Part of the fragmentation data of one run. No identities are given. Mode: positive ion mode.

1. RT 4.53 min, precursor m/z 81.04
strong (>30%): 54.0343 53.9978
weak (<5%): 53.0390

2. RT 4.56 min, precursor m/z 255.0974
strong (>30%): 84.0445 130.0501 81.0337 84.0810 109.0288
medium (5-30%): 150.0914 126.0555 53.0390 213.1254 56.0498 209.1304 238.0717 237.1234 82.0653 167.1194
weak (<5%): 67.0544 91.0544 83.0492 147.0769 96.0443 83.0607 79.0545

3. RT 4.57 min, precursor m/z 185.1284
strong (>30%): 126.0917 98.0602
medium (5-30%): 185.1292 125.1077 70.0651 143.1187 69.0337
weak (<5%): 100.0754

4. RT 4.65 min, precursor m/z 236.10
strong (>30%): 189.8800 212.8981
medium (5-30%): 62.9291 64.9276 171.8695
weak (<5%): 130.0504 218.0823 131.0520 195.0871 84.0445 195.1129 177.0580 138.0664

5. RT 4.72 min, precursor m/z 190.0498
strong (>30%): 162.0552 190.0488 110.0599
medium (5-30%): 116.0499 89.0383 134.0596
weak (<5%): 81.0337 144.1013 173.0816

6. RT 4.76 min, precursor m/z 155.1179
strong (>30%): 155.1183 114.0911 86.0967 81.0698 72.0805 127.0751 83.0606 109.0645 95.0601 114.0669 69.0700
medium (5-30%): 137.1081 137.0594 79.0545 127.1226 56.0498 55.0547 67.0544 98.9840 85.0651 137.0716 109.0753

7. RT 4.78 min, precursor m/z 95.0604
strong (>30%): 53.9980 54.0342 95.0608
weak (<5%): 68.0497 67.0544

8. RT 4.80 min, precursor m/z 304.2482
strong (>30%): 111.1164 69.0701
medium (5-30%): 85.0286 199.1684 55.0544 53.0024
weak (<5%): 83.0851 71.0492

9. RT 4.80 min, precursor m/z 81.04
strong (>30%): 54.0343 53.9979
weak (<5%): 53.0389 73.8954

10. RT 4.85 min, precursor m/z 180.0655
strong (>30%): 105.0335
medium (5-30%): 53.0390 163.1226 177.1022 180.0653
weak (<5%): 130.0503 121.9668 95.0487 77.0385

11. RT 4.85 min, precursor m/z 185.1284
strong (>30%): 126.0916 98.0601
medium (5-30%): 185.1289 125.1077 70.0650 143.1185 100.0753
weak (<5%): 69.0337

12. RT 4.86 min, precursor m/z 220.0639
strong (>30%): 88.0394 130.0502 84.0446 56.0499
medium (5-30%): 187.8829 220.0600 112.0398 62.9295 196.8817 192.0651 174.0554 91.0544 118.0654 178.0543
weak (<5%): 80.0492 97.1012 55.0543 203.1107 81.0572 74.0233 97.0105 146.0604

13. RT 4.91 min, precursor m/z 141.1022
strong (>30%): 72.0811 141.1021 123.0920
medium (5-30%): 55.0547 112.0871 85.0762 100.0755 58.0655 96.0443 95.0601 113.1069 70.0655 67.0544 95.0856 124.0763
weak (<5%): 82.0653 83.0600 53.0023 99.0559 98.0712 68.0497 96.0684

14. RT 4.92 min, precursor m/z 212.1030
strong (>30%): 124.0866
medium (5-30%): 83.0607 166.0971 109.0763 170.0924 58.0656 96.0684 72.0811 123.0107 90.0915 68.0498 194.0938 97.0757 56.0499
weak (<5%): 88.0762 168.0701 59.0494 95.0601 81.0447 70.0650

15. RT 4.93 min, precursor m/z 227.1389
strong (>30%): 70.0651 125.0707 83.0853 209.1277 227.1400 84.0446
medium (5-30%): 116.0711 55.0544 186.1122 111.0809 181.0965 199.0862 98.0602 153.0669 84.0803
weak (<5%): 91.0552 67.0544 79.0545 81.0696 56.0498 135.0917 209.0960

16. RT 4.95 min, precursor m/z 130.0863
strong (>30%): 112.0758 130.0864 84.0811
medium (5-30%): 84.0444 58.0655 56.0498 85.0651 95.0496
weak (<5%): 72.0811 70.0650 113.0590 67.0544 71.0492 88.0754 60.0558 94.0650 103.0546

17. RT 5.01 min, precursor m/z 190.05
strong (>30%): 110.0597 162.0549 190.0509
medium (5-30%): 116.0499 89.0388 144.1015 81.0336 84.0810
weak (<5%): 72.0810 134.0596 116.0711 130.0868 98.0602 112.0758 55.0547 85.0650 82.0653 112.0398

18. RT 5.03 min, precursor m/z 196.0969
strong (>30%): 121.0281 196.0962 65.0389
medium (5-30%): 150.0917 178.0854 136.0759 93.0335 108.0442 94.0652 132.0810 122.0601 80.0491 96.0443 106.0651
weak (<5%): 100.0755 98.9839 178.1218 169.1332 139.0704 70.0655 117.0570 108.0805

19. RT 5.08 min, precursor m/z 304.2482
strong (>30%): 111.1165 69.0701
medium (5-30%): 55.0545 199.1686 130.0656 53.0025 85.0287
weak (<5%): 83.0851 71.0492

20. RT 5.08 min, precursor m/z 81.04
strong (>30%): 54.0344
medium (5-30%): 53.9979
weak (<5%): 53.0389

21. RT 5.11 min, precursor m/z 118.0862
strong (>30%): 58.0653
medium (5-30%): 76.0755 100.0756 118.0862

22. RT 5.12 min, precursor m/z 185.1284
strong (>30%): 126.0917 98.0602
medium (5-30%): 185.1290 125.1077 70.0651 143.1186 69.0336 100.0755
weak (<5%): 167.0538 149.0420

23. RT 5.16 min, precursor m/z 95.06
strong (>30%): 53.9979 54.0344 95.0603
weak (<5%): 68.0497 53.0023 67.0289

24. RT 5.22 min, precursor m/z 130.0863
strong (>30%): 112.0757 130.0866 84.0810
medium (5-30%): 58.0655 84.0444 94.0650 73.0283 67.0544
weak (<5%): 85.0651 95.0487 70.0655 113.0591

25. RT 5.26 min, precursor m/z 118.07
strong (>30%): 58.0655
medium (5-30%): 76.0759 100.0753
weak (<5%): 53.0027

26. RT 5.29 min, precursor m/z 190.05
strong (>30%): 110.0597 162.0548 190.0508
medium (5-30%): 116.0497 89.0389 81.0337
weak (<5%): 172.0966 134.0596 82.0653 116.0712 67.0419

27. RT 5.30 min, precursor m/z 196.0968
strong (>30%): 121.0280 196.0961 65.0387
medium (5-30%): 150.0914 178.0858 125.0227 81.0337 169.1332 100.0755 136.0755 98.9840 122.0601 94.0650 79.0178 93.0334 70.0650
weak (<5%): 132.0810 97.0285 108.0443 110.0598 179.0817 178.1241

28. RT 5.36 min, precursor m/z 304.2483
strong (>30%): 111.1165 69.0701
medium (5-30%): 199.1689 55.0545 130.0657 85.0288
weak (<5%): 53.0029 83.0852 71.0492

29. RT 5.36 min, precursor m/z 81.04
strong (>30%): 54.0344
medium (5-30%): 53.9979
weak (<5%): 53.0389

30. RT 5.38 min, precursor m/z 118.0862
strong (>30%): 58.0656
medium (5-30%): 76.0760 100.0755 118.0863

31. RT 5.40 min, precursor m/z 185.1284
strong (>30%): 126.0917 98.0603
medium (5-30%): 185.1290 125.1078 70.0651 143.1189 69.0337
weak (<5%): 100.0755 149.0420

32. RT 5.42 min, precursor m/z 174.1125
strong (>30%): 156.1017 98.0603 174.1126 86.0599 86.0960 128.1071 100.0755
medium (5-30%): 70.0650 71.0492 114.0554 146.0604 68.0497 130.0657 128.0714 69.0335 99.0438 64.9274 109.9482 110.0959 128.0494 138.0910 112.0758

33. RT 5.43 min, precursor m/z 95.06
strong (>30%): 53.9978 54.0343 95.0602
medium (5-30%): 68.0497
weak (<5%): 67.0289

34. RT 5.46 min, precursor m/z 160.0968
strong (>30%): 100.0756
medium (5-30%): 142.0867 98.0603 160.0969 56.0499 86.0596 72.0806
weak (<5%): 70.0653 55.0545 57.0702 98.0961 69.0335 124.0763 82.0653

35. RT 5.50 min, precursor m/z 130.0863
strong (>30%): 112.0759 130.0868 84.0811
medium (5-30%): 58.0656 84.0445 73.0283 67.0545 95.0496 94.0650
weak (<5%): 97.0522 70.0650 72.0805 69.0700 56.0498

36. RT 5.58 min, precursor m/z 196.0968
strong (>30%): 121.0280 196.0962 65.0388
medium (5-30%): 178.0856 125.0229 150.0917 100.0754 81.0335 136.0758 169.1332 98.9840 122.0601 70.0650 121.0483 79.0178 178.1218 94.0650
weak (<5%): 93.0334 110.0598 53.0389 117.0570 132.0810

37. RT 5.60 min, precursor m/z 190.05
strong (>30%): 110.0598 162.0550 190.0509
medium (5-30%): 116.0497 89.0389 81.0337 134.0596
weak (<5%): 72.0805 82.0653 172.0965 149.0230 80.0491 67.0414 116.0711

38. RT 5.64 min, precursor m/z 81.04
strong (>30%): 54.0343 53.9978
weak (<5%): 53.0389

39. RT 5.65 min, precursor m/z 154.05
strong (>30%): 154.0504
medium (5-30%): 108.0443 126.0554 80.0493 136.0394 95.0241 136.0757 110.0597 68.0131 95.0603 136.0499
weak (<5%): 92.0497 112.0387 109.0526 112.0758 53.0389 96.0443 140.0336 65.0387 93.0573 91.0544 67.0419

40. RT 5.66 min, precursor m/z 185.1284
strong (>30%): 126.0916 98.0602
medium (5-30%): 185.1289 125.1077 70.0650 143.1186 100.0756 69.0336

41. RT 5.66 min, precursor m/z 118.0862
strong (>30%): 58.0656
medium (5-30%): 76.0761 100.0755 118.0859

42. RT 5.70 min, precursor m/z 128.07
strong (>30%): 86.0598 82.0654 128.0701
medium (5-30%): 55.0547 100.0755

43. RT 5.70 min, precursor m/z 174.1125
strong (>30%): 156.1020 98.0602 174.1120 86.0597 100.0755 128.1072
medium (5-30%): 69.0335 64.9274 128.0714 70.0650 109.9493 86.0961 146.0605 71.0493 123.9637 130.0658 114.0543 82.0653 55.0543 102.9515 59.9470
weak (<5%): 58.9167

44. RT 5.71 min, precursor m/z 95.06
strong (>30%): 53.9979 54.0344 95.0602
medium (5-30%): 68.0497

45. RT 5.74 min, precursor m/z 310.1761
strong (>30%): 130.0502 84.0445 91.0544
medium (5-30%): 85.0287 129.0655 136.0754 265.1162 147.0767 248.0910 83.0601
weak (<5%): 56.0498 247.1080 101.0704 219.1122

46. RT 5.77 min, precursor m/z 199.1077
strong (>30%): 69.0701 199.1073 111.1164 163.0873 135.0912 121.0762 181.0968
medium (5-30%): 70.0650 133.0755 55.0545 109.0764 125.0707 108.0677 158.1550 66.0340 156.0649 122.0844 53.0023 83.0492
weak (<5%): 151.0872 53.0389 74.0964

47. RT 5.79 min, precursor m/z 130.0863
strong (>30%): 112.0757 130.0867 84.0810
medium (5-30%): 58.0656 73.0283 67.0544
weak (<5%): 94.0650 84.0444 95.0487 85.0651 57.0701 113.0590 97.0521

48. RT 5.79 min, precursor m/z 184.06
strong (>30%): 109.0288 166.0504 148.0388
medium (5-30%): 184.0606 125.0226 109.0643 53.0390 138.0556 65.0388 79.0178 166.0873 96.0443 81.0696 71.0606
weak (<5%): 110.0598 125.0799 79.0545 138.0910 97.0285 125.0706 124.0750 69.0335

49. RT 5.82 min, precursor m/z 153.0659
strong (>30%): 153.0651 92.0499
medium (5-30%): 108.0443 126.0553 110.0600 135.0921 80.0492 96.0444 95.0602 53.0390 109.0765
weak (<5%): 107.0605 123.0912 96.0685 95.0127 136.0395 110.0839 125.0707 84.0445 78.0339 53.0023 67.0180

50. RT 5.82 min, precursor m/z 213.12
strong (>30%): 185.1031 170.0802
medium (5-30%): 84.0558 213.1223
weak (<5%): 83.0602 57.0450 169.0731 195.1131 135.0918 177.1028 149.1079 123.0919

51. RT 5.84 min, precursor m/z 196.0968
strong (>30%): 196.0960 121.0282 65.0388 100.0756
medium (5-30%): 178.0858 150.0914 169.1329 81.0337 155.0821 125.0229 79.0179 98.9840 70.0650 86.0597 94.0650 114.0554 136.0755 80.0491
weak (<5%): 122.0601 96.0443 97.0286 110.0609

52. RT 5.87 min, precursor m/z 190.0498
strong (>30%): 162.0552 110.0599 190.0488
medium (5-30%): 116.0499 89.0383 81.0337 134.0596
weak (<5%): 112.0387

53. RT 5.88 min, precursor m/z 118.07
strong (>30%): 58.0653 76.0755
medium (5-30%): 100.0755

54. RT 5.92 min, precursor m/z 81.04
strong (>30%): 54.0343 53.9978

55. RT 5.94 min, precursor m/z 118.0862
strong (>30%): 58.0656 76.0754
medium (5-30%): 100.0754 118.0859

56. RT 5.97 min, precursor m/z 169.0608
strong (>30%): 123.0550 125.0707 97.0759
medium (5-30%): 169.0602 95.0603 96.0678 105.0367 70.0652 81.0450 54.0344 84.0445 109.0755 151.0871
weak (<5%): 100.0756 89.0423 68.0494 98.0604 96.0443 56.0498 88.0338 141.0656 55.0179

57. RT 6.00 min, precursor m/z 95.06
strong (>30%): 53.9978 54.0343 95.0601
medium (5-30%): 68.0497

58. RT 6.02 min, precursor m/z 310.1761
strong (>30%): 130.0502 84.0445 91.0544
medium (5-30%): 129.0656 85.0287 136.0755 265.1157 147.0771 83.0608 248.0908 96.0443 56.0498
weak (<5%): 247.1079

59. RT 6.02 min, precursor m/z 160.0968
strong (>30%): 100.0754 142.0865 98.0601 160.0964
medium (5-30%): 70.0650 86.0595 98.0960 69.0335 124.0763 72.0810 96.0809 56.0498 55.0547
weak (<5%): 68.0497 58.0655 112.0758 57.0701 84.0444 82.0646 59.0494 91.0873 151.9770

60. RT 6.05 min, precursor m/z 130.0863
strong (>30%): 112.0759 130.0869 84.0812
medium (5-30%): 58.0652 73.0283 67.0544 113.0591
weak (<5%): 70.0650 95.0487 84.0445 71.0492 94.0658

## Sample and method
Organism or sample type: Homo sapiens
Mass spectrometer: Q Exactive
Method: pHILIC, Q Exactive, positive mode MS/MS
Smoking: Smoker
Extract: chloroform/methanol/water (1:3:1)
Clinical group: resistant hypertension patients
Material: urine
Dataset: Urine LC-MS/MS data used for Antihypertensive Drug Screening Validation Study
